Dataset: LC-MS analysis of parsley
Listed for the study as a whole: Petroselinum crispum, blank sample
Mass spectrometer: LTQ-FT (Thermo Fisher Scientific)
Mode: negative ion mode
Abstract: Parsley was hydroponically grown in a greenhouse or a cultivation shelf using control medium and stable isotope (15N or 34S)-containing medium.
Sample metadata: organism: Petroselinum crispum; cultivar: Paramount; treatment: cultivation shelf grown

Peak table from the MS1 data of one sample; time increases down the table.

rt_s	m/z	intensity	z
2510	962.256	5.2e4	-
2510	652.181	5.1e4	1
2510	748.650	4.3e4	-
2510	673.226	3.9e4	-
2510	849.378	3.7e4	1
2510	770.225	3.7e4	-
2510	325.088	3.0e4	-
2510	652.166	2.9e4	-
2510	777.321	2.9e4	1
2510	614.233	2.8e4	-
2510	483.075	2.5e4	-
2510	887.248	2.4e4	1
2510	671.968	2.4e4	-
2510	674.489	2.1e4	-
2512	799.269	1.0e5	1
2512	651.162	8.3e4	1
2512	845.347	6.6e4	1
2512	977.297	5.0e4	1
2512	750.211	4.9e4	-
2512	651.223	4.3e4	1
2512	717.262	3.7e4	1
2512	518.466	3.4e4	-
2512	923.257	3.2e4	-
2512	675.755	3.2e4	-
2512	847.076	3.1e4	-
2512	652.217	2.9e4	1
2512	839.172	2.7e4	-
2512	651.144	2.4e4	1
2512	777.284	2.4e4	-
2512	613.696	2.3e4	-
2512	789.686	2.3e4	-
2512	651.385	2.2e4	-
2514	893.311	8.1e4	1
2514	327.098	6.6e4	1
2514	835.363	4.2e4	1
2514	841.243	4.2e4	1
2514	373.187	3.3e4	-
2514	325.086	3.0e4	-
2514	459.115	2.8e4	-
2516	751.305	1.2e5	1
